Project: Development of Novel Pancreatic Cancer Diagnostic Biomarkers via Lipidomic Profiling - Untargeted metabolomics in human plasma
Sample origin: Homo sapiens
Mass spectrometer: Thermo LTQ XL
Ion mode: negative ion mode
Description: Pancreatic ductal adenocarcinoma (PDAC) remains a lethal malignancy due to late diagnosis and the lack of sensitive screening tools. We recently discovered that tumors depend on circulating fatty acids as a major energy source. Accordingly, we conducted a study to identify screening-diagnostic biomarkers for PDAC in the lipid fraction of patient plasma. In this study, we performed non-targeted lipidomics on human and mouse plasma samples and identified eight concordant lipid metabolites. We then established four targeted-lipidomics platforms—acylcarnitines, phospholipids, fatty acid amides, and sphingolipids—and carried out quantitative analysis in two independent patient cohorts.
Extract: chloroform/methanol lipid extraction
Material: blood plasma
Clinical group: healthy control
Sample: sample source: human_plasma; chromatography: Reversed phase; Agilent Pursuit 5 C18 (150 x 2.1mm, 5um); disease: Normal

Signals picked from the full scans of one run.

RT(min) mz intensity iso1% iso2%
8.63 131.1 1.2e4 - -
8.64 249.0 4.0e4 - -
8.64 316.9 1.2e4 - -
8.66 229.2 1.0e4 - -
8.70 175.0 1.1e4 - -
8.72 750.5 3.1e4 47 -
8.76 239.0 1.4e4 - -
8.81 856.6 7.7e4 51 16
8.89 138.0 1.8e4 - -
8.89 91.0 1.3e4 - -
8.95 131.1 1.2e4 - -
9.00 103.0 2.8e4 - -
9.00 726.5 1.4e4 - -
9.01 201.1 1.4e4 - -
9.01 175.0 1.2e4 - -
9.04 316.9 2.9e4 - -
9.04 130.0 1.9e4 - -
9.04 159.1 1.8e4 - -
9.04 229.2 1.1e4 - -
9.06 181.0 8.1e4 - -
9.06 249.0 7.9e4 - -
9.07 157.0 2.1e4 - -
9.07 145.1 2.0e4 - -
9.11 219.0 1.2e4 - -
9.13 344.0 2.5e4 - -
9.20 803.6 7.7e4 43 -
9.20 127.0 1.2e4 - -
9.24 830.6 1.9e4 - -
9.32 806.6 1.3e4 - -
9.32 159.1 1.2e4 - -
9.40 832.6 6.7e4 48 -
9.40 829.6 3.4e4 - -
9.40 111.0 2.2e4 - -
9.40 129.0 1.9e4 - -
9.42 127.0 1.2e4 - -
9.51 855.7 4.7e4 61 -
9.59 638.6 1.9e4 - -
9.70 157.0 2.3e4 - -
9.70 159.1 1.9e4 - -
9.70 215.2 1.3e4 - -
9.73 293.2 1.4e4 - -
9.80 306.9 1.5e4 - -
9.86 384.9 1.5e4 - -
9.89 138.0 2.1e4 - -
9.92 690.6 1.9e4 - -
9.92 227.0 1.5e4 - -
10.01 817.6 2.4e4 - -
10.09 105.0 1.6e4 - -
10.09 215.2 1.3e4 - -
10.10 306.9 1.4e4 - -
10.23 201.1 2.0e4 - -
10.23 229.2 1.5e4 - -
10.25 173.1 4.8e4 - -
10.25 187.1 2.6e4 - -
10.26 843.7 1.6e4 - -
10.52 249.0 1.6e5 - -
10.52 181.0 1.5e5 - -
10.52 316.9 7.8e4 - -
10.52 175.0 4.0e4 - -
10.52 306.9 2.7e4 - -
10.52 384.9 2.5e4 - -
10.52 242.9 2.3e4 - -
10.52 170.9 2.2e4 - -
10.53 130.0 4.1e4 - -
10.54 103.0 5.8e4 - -
10.54 238.9 4.0e4 - -
10.57 227.0 2.3e4 - -
10.57 105.0 2.2e4 - -
10.63 138.0 1.5e4 - -
10.63 229.2 1.5e4 - -
10.74 831.7 5.1e4 56 -
10.80 111.0 1.6e4 - -
10.80 859.7 1.2e4 - -
10.81 129.0 1.8e4 - -
10.83 127.0 1.3e4 - -
10.85 857.7 7.5e4 54 -
11.03 201.1 1.3e4 - -
11.32 666.6 4.8e4 40 -
11.32 692.6 4.6e4 46 -
11.32 656.6 1.8e4 - -
11.32 682.6 1.7e4 - -
11.65 105.0 2.0e4 - -
11.67 306.9 2.7e4 - -
11.67 384.9 2.6e4 - -
11.68 692.6 3.1e4 - -
11.80 187.1 1.9e4 - -
11.80 145.1 1.5e4 - -
11.85 344.0 1.3e4 - -
11.85 229.2 1.1e4 - -
11.86 845.7 2.6e4 - -
11.86 138.0 1.4e4 - -
12.11 201.1 1.6e4 - -
12.18 138.0 1.3e4 - -
12.29 170.9 2.6e4 - -
12.31 384.9 3.7e4 - -
12.37 680.6 2.9e4 - -
12.37 670.6 1.9e4 - -
12.46 249.0 2.1e5 - -
12.46 316.9 1.0e5 - -
12.46 238.9 5.5e4 - -
